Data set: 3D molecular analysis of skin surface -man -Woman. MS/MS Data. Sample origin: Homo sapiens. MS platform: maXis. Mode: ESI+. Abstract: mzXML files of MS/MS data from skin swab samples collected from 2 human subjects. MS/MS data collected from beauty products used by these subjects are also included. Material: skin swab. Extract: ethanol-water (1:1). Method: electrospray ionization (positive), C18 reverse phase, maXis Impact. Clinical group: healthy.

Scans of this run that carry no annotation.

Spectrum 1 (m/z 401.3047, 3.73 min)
BEGIN PEAKS
96.0524/40
107.0492/34
107.0903/38
126.0272/34
133.0865/47
135.1119/43
143.1144/46
181.0549/38
205.0761/40
207.0645/36
208.0418/37
208.0676/37
217.0807/60
222.0645/34
229.0726/37
235.0813/38
236.0765/60
238.0680/40
245.1416/34
248.0978/37
262.0966/35
265.0721/51
276.1092/47
291.1042/36
296.1061/40
307.1091/50
309.0686/38
322.0872/36
323.1421/39
330.1199/50
361.2855/36
382.1582/44
383.1511/100
383.2093/42
383.2404/49
399.2000/67
END PEAKS

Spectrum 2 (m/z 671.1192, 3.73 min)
BEGIN PEAKS
124.0788/36
125.0529/31
126.8820/31
133.0834/100
135.0957/37
155.0984/33
177.1114/51
189.0535/37
221.1391/38
243.1464/34
252.0723/35
253.1010/50
266.1682/31
327.1280/33
343.0930/31
347.1149/31
351.1118/35
362.2203/41
386.1989/35
397.2412/62
415.2574/37
467.1608/33
475.9282/31
562.3189/35
591.3603/36
611.9821/41
614.2387/40
645.8586/33
648.9218/31
657.6648/30
660.8990/33
662.2554/33
667.8929/80
668.3962/97
668.8715/47
669.3688/51
END PEAKS

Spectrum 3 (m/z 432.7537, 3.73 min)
BEGIN PEAKS
102.0705/34
113.0649/29
123.1112/34
133.0865/90
143.0811/31
155.1009/38
167.0623/29
175.0806/31
177.0529/32
177.1121/100
182.0577/35
189.1055/52
190.1194/32
191.1166/29
199.1243/65
202.0694/33
213.1124/31
217.0784/31
219.1208/29
221.1414/42
234.0842/35
234.1360/35
235.8075/31
243.1515/75
265.1649/39
300.6951/43
307.1674/39
320.1189/35
344.1959/29
371.0945/29
379.1184/36
382.1738/37
414.1187/33
414.2281/29
415.1885/32
430.1984/31
END PEAKS

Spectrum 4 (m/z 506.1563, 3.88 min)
BEGIN PEAKS
124.0782/73
133.0592/37
133.0844/39
143.0575/39
177.1100/84
177.1354/36
178.1184/60
188.1248/32
199.1292/69
209.1116/44
211.1044/32
221.1377/100
232.1295/47
235.0995/34
243.1476/40
244.1647/36
271.8410/39
274.1689/36
306.0609/46
309.1881/34
309.6782/42
309.8533/37
310.2001/35
311.0559/36
312.1342/34
330.1986/36
331.1937/39
350.2256/37
359.2126/40
422.2203/43
491.2577/37
492.6701/42
499.2954/34
504.2342/35
END PEAKS

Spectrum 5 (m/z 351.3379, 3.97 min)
BEGIN PEAKS
86.8825/48
91.0831/28
95.8848/19
157.1049/47
168.0310/41
187.0889/35
188.0510/18
204.8228/34
212.0362/21
218.1678/40
224.1036/46
228.1071/40
234.1119/31
234.1454/23
239.1349/34
254.1018/42
257.1018/16
263.1256/34
264.0625/35
266.0550/31
267.1174/33
277.2382/35
287.1626/22
291.2234/14
305.1771/24
317.2100/28
321.0884/42
326.9341/31
331.1645/56
333.2791/32
349.1522/45
349.1667/27
349.1918/100
349.2270/39
END PEAKS

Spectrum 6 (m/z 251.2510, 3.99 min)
BEGIN PEAKS
111.1164/81
115.9739/46
118.0900/11
123.1181/90
127.1133/65
134.0457/93
144.0828/100
144.1880/33
170.0180/77
203.1377/39
235.2003/72
237.0748/65
237.1085/68
238.0163/53
249.1508/74
END PEAKS

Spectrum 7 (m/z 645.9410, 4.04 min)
BEGIN PEAKS
107.0495/48
133.0823/42
163.1026/40
167.0732/43
175.0312/39
247.0936/64
247.1374/48
259.1004/42
265.1673/43
296.1962/40
316.1590/48
320.1877/59
331.2015/41
357.1302/41
375.1509/42
386.2120/55
418.1592/43
433.9225/45
441.2403/53
502.0256/43
539.8341/47
555.2040/46
587.3575/45
590.2885/50
590.6899/64
593.2268/41
605.4740/77
642.1038/55
643.2305/64
643.3499/98
643.6945/56
644.0516/86
644.2011/47
644.2695/43
644.3190/50
644.3811/100
END PEAKS

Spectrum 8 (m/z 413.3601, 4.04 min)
BEGIN PEAKS
109.0975/100
135.0407/51
165.1266/59
181.1172/46
183.1312/43
184.0749/43
186.8717/75
189.0788/43
189.9719/38
191.0760/44
205.1167/40
213.1247/44
219.1363/64
223.1341/51
229.0343/46
233.0631/41
234.1581/49
263.1230/46
290.0468/59
299.1901/35
305.0944/42
320.1877/57
333.1999/38
362.0928/79
363.2487/44
364.2658/42
364.9915/41
379.2321/36
384.0681/58
387.1864/57
389.1035/57
395.2470/53
396.2406/47
411.1982/47
411.2315/80
411.3425/49
END PEAKS

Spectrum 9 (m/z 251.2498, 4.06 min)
BEGIN PEAKS
82.9226/82
124.0585/63
133.1008/45
159.0820/49
175.1471/66
178.0639/84
191.1174/66
199.9318/60
208.1029/57
215.0640/52
220.1037/100
222.0684/49
222.1158/88
234.1399/64
235.1336/46
245.0398/34
249.1503/70
249.1813/46
249.2881/19
END PEAKS

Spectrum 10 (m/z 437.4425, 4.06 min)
BEGIN PEAKS
108.8462/45
110.1058/38
113.0209/72
115.9784/53
151.0076/72
158.1146/51
165.0909/73
198.2051/35
201.1181/50
204.0438/58
217.1204/51
217.1414/58
239.0863/55
277.1097/84
277.1661/47
286.0786/46
295.1562/46
321.9457/43
347.1200/72
352.9950/34
364.1976/41
364.9423/47
377.2354/45
381.1140/61
381.1490/38
381.1995/42
389.2332/59
392.1832/54
398.2080/43
405.2194/50
408.0002/49
418.2530/28
419.2629/38
428.2666/46
435.2446/100
435.2731/54
END PEAKS

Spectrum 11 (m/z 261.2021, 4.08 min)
BEGIN PEAKS
90.9087/69
119.0675/60
149.9652/29
163.8481/85
179.1036/58
197.0916/67
204.2342/42
219.0952/67
222.0980/100
225.1540/75
242.0956/31
243.2333/20
END PEAKS

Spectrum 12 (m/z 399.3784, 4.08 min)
BEGIN PEAKS
117.0674/68
151.0394/75
155.1039/70
167.0706/61
181.1252/100
185.0780/68
187.0925/67
188.0351/74
199.0913/75
211.0932/88
218.1272/70
230.9990/70
231.1563/75
233.2668/54
236.0774/61
240.1706/63
255.0962/81
279.2371/79
310.1306/81
312.9440/56
315.2292/79
319.2022/61
325.2065/51
337.2624/63
342.1697/84
351.2138/61
353.1034/63
354.1698/86
363.2563/89
365.2157/82
367.2419/61
379.1353/84
383.1484/89
397.1938/63
397.2267/95
397.3149/68
END PEAKS

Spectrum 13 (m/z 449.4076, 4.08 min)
BEGIN PEAKS
111.0432/100
123.0410/70
125.0957/66
133.1007/52
137.0554/70
139.0286/69
162.0649/78
165.0909/61
169.0854/69
169.1217/54
183.0990/54
207.9278/67
231.1412/60
234.1490/67
239.0678/60
245.1293/55
249.1279/76
335.1797/63
335.8605/61
342.9137/70
351.2065/61
354.1511/82
359.2548/64
392.1161/79
415.2509/57
417.1305/69
422.1893/64
426.6825/61
429.1770/63
431.2567/67
432.1379/69
433.2578/70
441.2530/60
447.1917/57
447.2353/58
447.2813/73
END PEAKS

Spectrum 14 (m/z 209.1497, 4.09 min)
BEGIN PEAKS
121.0297/95
133.0617/66
139.0427/70
165.0474/52
177.0510/77
179.0637/62
181.0830/77
192.9760/57
207.0655/87
207.1967/100
END PEAKS

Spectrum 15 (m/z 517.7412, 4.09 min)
BEGIN PEAKS
99.0479/43
105.0720/57
133.0874/47
146.0988/47
174.0322/47
221.9260/39
228.1468/52
248.1552/43
251.1547/43
265.1606/100
276.1532/41
286.1762/54
295.6794/44
301.8429/54
303.2066/56
323.2108/51
357.4241/45
375.1896/40
377.0459/42
382.2608/47
389.2292/54
391.9940/59
465.2978/52
472.1953/39
476.2253/38
481.2584/49
488.2064/46
497.1909/44
502.9937/42
END PEAKS

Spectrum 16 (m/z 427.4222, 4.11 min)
BEGIN PEAKS
143.0459/73
147.0456/100
151.0809/87
163.1102/65
175.0180/93
177.1039/92
179.0716/77
179.0902/75
188.1005/75
189.1226/68
192.1089/57
201.0756/93
219.1069/67
221.1410/77
236.1384/72
251.1956/72
257.1534/93
261.0869/62
305.1013/72
309.1851/67
324.1325/52
325.1310/82
335.0367/80
339.1542/73
349.1768/52
377.2467/73
387.2686/77
395.1243/73
409.2509/55
411.1976/87
411.2339/57
411.3469/48
413.2216/55
425.2178/50
425.2265/70
425.2472/67
END PEAKS

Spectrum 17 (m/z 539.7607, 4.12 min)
BEGIN PEAKS
102.0648/30
127.0730/18
140.9875/24
151.1200/19
153.0538/18
155.0766/27
161.1264/21
163.0314/18
164.1156/20
167.0706/28
168.0700/20
177.1039/24
179.0689/18
190.0898/19
199.1502/23
210.1155/18
221.1322/19
287.1464/21
339.1139/23
342.1328/21
354.2109/18
359.1151/21
421.1921/18
451.2701/20
464.2508/21
480.1457/18
505.3138/21
510.0022/22
514.6866/21
536.2875/21
537.1923/20
537.3412/100
537.6725/19
537.7186/18
538.1726/26
538.2032/18
END PEAKS

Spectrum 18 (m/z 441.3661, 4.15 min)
BEGIN PEAKS
163.0388/64
205.0537/70
210.1110/78
211.0813/54
237.1269/42
239.1105/69
257.0510/73
261.0995/54
265.9871/42
269.0726/59
291.1184/43
322.1736/54
323.1960/59
326.6790/69
333.1232/49
351.2094/54
364.0717/58
375.8909/50
376.0915/70
377.1960/43
380.1273/41
382.1357/76
384.1885/61
385.2306/57
387.1624/78
389.1305/45
389.2325/64
399.1529/54
405.2227/42
409.2303/70
424.2437/47
425.2403/43
430.1168/50
438.2853/100
439.2315/57
439.2700/47
END PEAKS

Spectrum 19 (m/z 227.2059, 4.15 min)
BEGIN PEAKS
115.0714/82
125.0955/68
127.1133/71
183.0637/91
186.1133/100
207.1400/98
208.1255/82
209.1228/63
215.0373/89
225.0999/50
END PEAKS

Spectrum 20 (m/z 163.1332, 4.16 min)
BEGIN PEAKS
105.0343/60
132.0511/57
133.0133/58
139.9826/15
140.9850/61
141.0015/22
145.1142/57
146.0794/81
147.0869/53
147.9589/25
161.1065/100
END PEAKS

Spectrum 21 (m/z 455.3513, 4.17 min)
BEGIN PEAKS
154.1015/42
173.1064/36
175.0755/31
201.1599/39
227.1734/51
235.0902/28
243.1333/29
249.1115/41
273.0989/32
279.1200/30
279.1566/31
291.1487/29
292.9135/29
302.0116/33
302.9529/33
303.1227/35
305.0833/32
315.1118/31
317.8128/35
335.1016/30
339.1865/29
344.0376/42
344.1225/28
369.6894/52
374.8996/31
376.0834/32
385.1287/31
394.0760/43
404.1375/28
415.2620/28
434.2698/34
439.2540/38
440.2325/31
442.4063/34
453.2101/100
453.2849/30
END PEAKS

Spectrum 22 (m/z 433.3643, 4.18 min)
BEGIN PEAKS
127.0740/36
139.0728/40
155.0667/100
173.0776/37
183.0797/35
183.1362/35
199.0964/35
217.0992/60
223.0949/41
225.1594/36
231.0710/32
238.1051/56
252.0726/35
254.9907/36
265.1113/36
277.1752/43
293.1724/40
301.8318/35
304.7358/30
315.1895/32
328.8149/37
355.1170/34
361.2330/31
363.1606/36
371.1409/38
372.1767/39
375.1501/31
375.2041/31
377.2227/33
377.9883/35
389.1722/90
413.1520/37
413.2112/60
415.1403/35
415.2190/30
417.2635/50
END PEAKS

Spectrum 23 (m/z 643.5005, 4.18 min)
BEGIN PEAKS
124.0781/28
153.9977/19
167.0662/48
180.0818/26
181.0457/100
181.0873/22
191.0729/20
192.0947/25
215.0750/19
269.1017/31
301.0959/20
311.0241/21
325.0980/23
343.0927/22
344.1054/25
358.1685/23
382.7697/25
385.2575/23
388.2042/21
417.1492/28
436.1628/22
459.1616/22
499.1172/26
517.0311/19
531.2767/23
557.3194/20
566.0867/20
579.6078/21
598.6906/21
611.3627/21
615.7001/19
622.2202/26
638.8441/30
639.2817/19
641.2326/35
641.2756/20
END PEAKS

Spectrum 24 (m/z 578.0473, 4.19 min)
BEGIN PEAKS
118.9000/53
151.0390/46
153.0559/56
179.0313/42
263.1224/41
272.1001/52
290.0767/51
297.1141/69
313.1861/48
317.0541/45
323.0864/55
327.1751/62
328.1369/65
335.0724/41
345.8707/56
355.1283/47
362.1564/73
374.1294/46
385.1287/47
401.2025/45
421.2443/49
426.0815/62
439.2769/51
445.1142/48
445.1478/45
459.2810/41
465.2723/48
502.6667/61
542.2629/52
547.6469/56
549.1614/55
557.3523/100
559.3554/51
574.3834/49
575.3214/49
576.3775/42
END PEAKS

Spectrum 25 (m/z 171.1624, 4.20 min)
BEGIN PEAKS
99.0445/83
101.0249/98
105.0677/59
107.0832/66
110.0596/72
110.0888/60
111.0471/72
112.0307/50
125.0942/100
125.1332/90
128.9550/64
130.0033/69
131.1015/83
131.9962/64
153.0928/38
154.8360/41
END PEAKS

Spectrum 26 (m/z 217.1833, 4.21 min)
BEGIN PEAKS
108.1081/91
109.9511/11
131.1038/79
151.9207/100
156.1362/77
158.9611/81
215.1626/56
END PEAKS

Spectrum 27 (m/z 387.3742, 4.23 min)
BEGIN PEAKS
123.0387/43
161.0758/61
165.0678/59
165.0933/38
173.0098/50
183.0692/61
188.0786/72
192.0758/68
193.0865/43
195.0602/28
207.0792/56
213.1101/41
227.0719/43
241.0717/38
244.1308/41
253.0882/41
265.9840/39
275.1189/68
277.0830/45
280.3086/31
290.0772/63
291.1899/10
295.2345/16
309.2060/40
317.0866/32
340.1223/51
350.2521/29
357.1324/100
369.1317/50
369.2273/39
369.2617/28
370.2221/41
385.2878/33
385.3364/60
END PEAKS

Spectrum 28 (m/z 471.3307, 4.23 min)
BEGIN PEAKS
109.1037/54
120.0901/82
151.0026/82
173.0491/55
188.1632/93
193.1611/86
211.0988/77
227.1289/77
235.0907/80
239.1877/61
241.0316/48
251.0441/64
261.1254/64
271.0512/50
291.1628/82
307.1027/71
319.1451/68
335.1459/59
350.9228/79
358.0675/27
367.0243/80
375.2125/38
381.2341/68
384.0757/57
385.1097/84
417.3009/82
418.2770/100
423.1422/84
425.3063/59
435.2373/62
435.2913/52
436.3091/54
441.1983/79
446.1232/45
451.2361/55
469.3790/66
END PEAKS

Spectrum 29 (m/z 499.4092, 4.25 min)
BEGIN PEAKS
88.9858/28
122.1049/22
137.0556/26
155.1017/22
157.1081/25
165.0937/28
175.1158/22
191.0682/21
203.0816/25
203.1241/25
207.0195/21
217.1236/24
221.1503/25
261.1064/100
265.1448/21
270.1909/36
278.1811/23
284.1302/28
289.1128/25
319.1885/27
355.1185/25
361.0454/33
374.1425/22
380.2720/25
382.1758/24
401.0807/31
402.1454/22
409.2356/37
437.1127/26
439.1453/25
454.7269/26
457.1616/25
466.0629/29
496.2406/37
497.1806/22
497.2385/63
END PEAKS

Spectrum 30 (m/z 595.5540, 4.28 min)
BEGIN PEAKS
122.1026/74
125.0023/59
147.0578/64
167.0656/47
191.0982/50
191.1422/65
209.1089/59
213.0494/55
221.1087/66
221.1413/82
256.9431/88
265.1769/50
266.1564/51
267.1638/54
283.1447/49
284.1534/53
289.1058/70
298.0797/58
301.8016/89
305.1607/69
319.1775/49
323.8481/55
409.2191/51
416.1437/57
439.2241/86
474.0395/68
483.3083/55
510.2994/53
537.2994/49
557.3259/49
570.6904/65
574.1945/49
577.3315/51
577.8337/64
579.2457/100
593.3177/86
END PEAKS

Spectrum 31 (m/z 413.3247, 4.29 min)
BEGIN PEAKS
109.1037/27
121.0953/25
135.1124/27
140.1100/30
145.0568/25
147.0456/23
149.0941/24
155.1014/31
165.0525/24
167.1375/23
175.0049/33
181.0475/26
191.0736/31
191.1008/24
198.9200/25
209.1174/29
210.1575/27
213.8254/29
227.1649/26
256.1111/38
259.0812/31
263.0898/26
317.0903/26
337.0942/26
344.1196/32
355.1724/24
356.7021/35
366.2663/24
378.1904/26
379.2476/46
389.2173/29
394.1914/23
395.2449/24
396.2763/23
404.1304/26
411.3426/100
END PEAKS

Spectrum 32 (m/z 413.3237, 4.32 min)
BEGIN PEAKS
127.9901/67
133.1055/52
134.9045/52
143.1103/63
153.0897/53
156.1094/64
173.0808/58
175.1183/52
175.1499/56
178.1331/56
183.1019/52
185.0972/54
196.1711/57
223.7858/72
227.0903/77
230.0265/64
239.1635/56
303.1342/51
311.1551/68
319.2239/51
323.9915/74
329.0616/70
345.6722/65
351.0017/54
357.2365/53
365.1556/56
366.1543/67
374.6506/52
375.2710/52
377.2296/65
380.2020/51
390.9904/63
395.2516/51
402.2011/54
411.2337/100
411.3480/54
END PEAKS

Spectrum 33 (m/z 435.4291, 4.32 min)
BEGIN PEAKS
91.0511/63
111.0433/48
119.0437/51
121.0999/56
139.0686/43
156.0697/44
159.0419/63
173.7884/38
178.0030/55
181.0532/54
186.0649/68
189.1229/61
192.9403/44
192.9790/45
193.0564/70
216.0283/45
221.0230/41
230.0748/57
281.1427/67
283.1917/52
291.1905/43
309.1611/69
327.1908/47
337.1641/51
343.1831/40
346.8720/39
361.0528/45
367.1203/55
375.2055/49
378.4154/49
387.0969/52
401.2120/44
401.2439/41
412.2399/47
433.2100/100
433.2544/84
END PEAKS

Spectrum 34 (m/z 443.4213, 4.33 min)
BEGIN PEAKS
111.0811/24
125.0958/33
137.0998/33
151.0420/30
153.0934/34
155.1016/30
163.0749/22
163.1079/30
193.0039/22
193.1366/21
211.0790/21
219.0836/30
241.1093/27
245.1272/25
255.1124/27
271.2057/30
282.9507/24
292.2135/22
294.7942/21
297.1083/23
301.0935/25
305.1574/27
320.1347/26
350.0777/34
351.2292/21
353.2159/24
369.0636/28
378.9420/28
409.1147/33
411.2708/27
422.2512/35
423.2758/36
424.2777/22
425.1992/35
429.2477/27
441.2446/100
END PEAKS

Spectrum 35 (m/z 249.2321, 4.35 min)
BEGIN PEAKS
115.9786/68
144.1048/86
173.0626/66
185.0161/29
193.1146/64
193.1395/37
207.0997/75
232.1714/64
247.1348/100
END PEAKS

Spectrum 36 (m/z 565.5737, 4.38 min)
BEGIN PEAKS
124.0766/51
144.0787/27
166.0864/58
174.0354/25
175.0870/31
187.0736/25
221.1447/27
223.0753/32
232.1234/27
250.1284/33
298.1662/25
305.1788/24
310.1911/24
311.0855/34
320.1673/34
347.1617/23
352.1440/27
353.1156/23
353.2054/29
375.1406/25
381.2238/24
407.2258/30
411.1828/24
471.1897/23
472.2096/24
477.2027/23
541.6637/28
551.3069/27
562.2802/28
563.1960/25
563.2823/51
563.3541/100
END PEAKS

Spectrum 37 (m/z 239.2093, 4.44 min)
BEGIN PEAKS
87.8763/43
159.0825/41
163.0778/38
178.0884/100
193.0900/17
219.1107/47
221.0413/34
221.1478/30
END PEAKS

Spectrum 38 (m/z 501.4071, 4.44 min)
BEGIN PEAKS
96.9033/75
139.1065/78
154.0950/73
165.0531/78
166.0953/85
207.0629/71
214.1377/56
231.0815/64
246.1133/66
246.1352/83
272.1017/68
309.2563/58
310.1528/100
315.1491/78
315.1738/61
321.1189/61
321.2045/64
326.1198/92
329.3115/54
344.2797/71
351.0734/73
366.6714/59
385.2091/68
419.2521/56
426.2402/59
432.1891/59
447.2438/75
449.2914/66
455.1607/59
455.2159/56
461.0254/59
481.2209/68
483.3097/61
484.1237/59
499.1866/58
499.2222/61
END PEAKS

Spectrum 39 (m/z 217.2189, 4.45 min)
BEGIN PEAKS
119.0114/32
125.0961/62
129.9814/29
135.0805/35
146.0946/33
149.0169/23
153.0994/39
155.0673/11
155.1081/44
170.0656/37
171.0973/29
177.0881/100
178.0618/47
180.1924/30
187.1146/38
199.1386/43
206.0819/40
END PEAKS

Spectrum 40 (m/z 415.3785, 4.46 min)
BEGIN PEAKS
124.8316/43
125.0963/61
127.1208/56
155.1097/85
160.9959/82
166.0622/90
167.0663/92
171.0976/70
176.0867/100
189.1044/82
207.0632/85
208.1269/54
218.0284/57
223.1680/93
227.1259/93
228.1358/57
233.0796/49
263.2018/61
264.1098/66
267.1259/66
276.1248/80
301.1257/57
315.2061/52
325.1041/52
340.6566/93
355.1685/39
365.2292/69
371.2242/61
378.4633/48
379.7923/41
380.2772/56
381.2207/52
390.7913/51
413.1632/36
413.2158/64
413.2481/52
END PEAKS
